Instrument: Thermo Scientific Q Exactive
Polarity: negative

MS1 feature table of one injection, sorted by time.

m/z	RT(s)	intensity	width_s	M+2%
412.882	993	1.1e5	31	-
198.983	993	1.9e5	108	-
129.019	993	1.6e5	38	-
141.071	995	4.2e5	2	-
140.965	995	3.3e5	4	-
87.009	995	2.3e5	99	-
191.106	995	2.1e5	7	-
105.989	997	5.1e5	93	-
96.939	997	4.3e5	3	-
101.024	997	2.5e5	4	-
97.000	999	4.0e5	2	-
92.975	1000	2.1e5	25	-
96.939	1000	3.9e5	4	-
101.024	1000	2.5e5	2	-
190.937	1000	1.7e5	10	-
97.000	1002	3.8e5	5	-
96.938	1002	2.8e5	2	-
127.001	1002	1.6e5	40	-
78.937	1002	1.3e5	10	-
103.040	1002	1.1e5	133	-
141.071	1002	4.0e5	8	-
116.071	1003	6.7e5	132	-
131.035	1003	1.6e5	7	-
96.999	1003	1.1e5	2	-
134.894	1003	2.5e5	45	-
140.964	1004	3.2e5	5	-
96.940	1004	3.1e5	2	-
78.981	1004	1.2e5	2	-
251.041	1004	1.8e5	32	-
101.024	1006	2.4e5	6	-
140.964	1006	3.7e5	3	-
141.071	1007	3.6e5	3	-
101.024	1007	2.2e5	4	-
78.937	1008	1.1e5	1	-
213.085	1008	4.3e5	31	-
96.938	1009	3.2e5	3	-
140.962	1009	3.5e5	3	-
141.070	1010	3.5e5	3	-
97.000	1010	3.3e5	6	-
191.103	1010	1.3e5	3	-
97.001	1011	2.4e5	2	-
140.963	1011	3.5e5	5	-
96.939	1011	3.2e5	3	-
190.934	1011	1.3e5	6	-
85.999	1013	2.9e5	94	-
101.024	1014	2.3e5	7	-
190.936	1016	1.2e5	7	-
96.939	1016	3.0e5	8	-
131.035	1016	1.4e5	4	-
96.999	1019	2.4e5	1	-
141.070	1020	3.1e5	11	-
97.000	1020	3.0e5	7	-
191.104	1020	1.1e5	11	-
140.963	1021	3.1e5	3	-
96.938	1021	2.7e5	5	-
131.034	1021	1.3e5	1	-
190.934	1021	1.1e5	3	-
96.999	1022	2.2e5	1	-
131.034	1023	1.2e5	1	-
141.071	1025	3.0e5	4	-
191.104	1025	1.1e5	8	-
131.035	1027	1.1e5	2	-
96.999	1029	2.4e5	5	-
140.963	1031	2.8e5	2	-
96.939	1031	2.3e5	2	-
101.024	1031	2.3e5	35	-
119.035	1032	1.1e5	37	-
140.964	1032	2.7e5	6	-
141.070	1035	2.7e5	7	-
154.947	1035	1.6e5	11	-
141.068	1037	1.7e5	3	-
138.019	1037	5.5e5	98	-
96.999	1037	2.2e5	2	-
145.155	1038	2.6e5	6	-
131.035	1038	1.1e5	3	-
145.041	1039	2.8e5	5	-
145.042	1040	3.3e5	4	-
241.086	1040	2.3e5	29	-
141.071	1041	2.3e5	8	-
156.001	1041	2.1e5	100	-
146.095	1043	2.1e5	28	-
385.015	1043	1.2e5	33	-
265.057	1043	4.0e5	30	-
154.947	1044	1.9e5	8	-
172.957	1045	4.0e5	67	-
145.155	1045	3.0e5	2	-
154.947	1045	1.9e5	9	-
196.994	1045	1.8e5	60	-
320.047	1045	1.4e5	43	-
243.075	1045	2.3e5	32	-
136.991	1047	1.2e5	88	-
145.042	1047	3.0e5	10	-
140.964	1047	2.4e5	11	-
122.033	1047	1.7e5	36	-
129.055	1049	2.1e5	147	-
145.044	1052	1.7e5	3	-
156.998	1052	1.6e5	73	-
140.965	1052	1.5e5	3	-
96.999	1052	2.0e5	3	-
76.970	1053	2.1e5	80	-
96.939	1053	2.0e5	5	-
96.938	1054	2.0e5	2	-
154.947	1054	1.9e5	2	-
141.070	1055	2.2e5	2	-
97.000	1055	2.0e5	2	-
140.962	1056	2.2e5	4	-
278.000	1057	4.1e5	63	-
140.964	1057	1.8e5	5	-
96.940	1057	1.7e5	5	-
145.043	1057	1.6e5	5	-
247.989	1057	1.4e5	59	-
236.952	1058	2.4e5	77	-
141.070	1058	2.2e5	7	-
145.154	1058	1.9e5	3	-
101.024	1060	2.2e5	10	-
97.000	1060	2.1e5	1	-
145.154	1060	1.7e5	1	-
115.003	1060	1.1e5	20	-
145.041	1061	1.4e5	6	-
143.071	1062	1.1e5	147	-
141.071	1063	2.0e5	1	-
96.938	1064	2.0e5	6	-
140.962	1064	2.0e5	6	-
313.931	1064	1.5e5	33	-
190.933	1064	1.3e5	6	-
235.953	1065	6.0e5	63	-
141.070	1066	2.0e5	3	-
191.104	1066	1.4e5	10	-
97.000	1067	1.8e5	2	-
141.071	1067	1.7e5	2	-
96.939	1067	2.1e5	2	-
140.964	1067	1.9e5	2	-
190.936	1067	1.4e5	2	-
145.043	1067	1.1e5	2	-
96.938	1068	2.0e5	4	-
140.962	1068	1.8e5	4	-
190.933	1068	1.5e5	4	-
96.999	1070	2.2e5	4	-
141.069	1070	1.9e5	4	-
97.000	1074	2.2e5	5	-
191.104	1074	1.9e5	10	-
141.071	1074	1.9e5	5	-
96.939	1076	2.2e5	7	-
101.024	1076	2.1e5	6	-
140.964	1076	1.9e5	7	-
174.946	1077	7.7e5	112	-
173.009	1077	1.6e5	20	-
254.913	1077	1.2e5	20	-
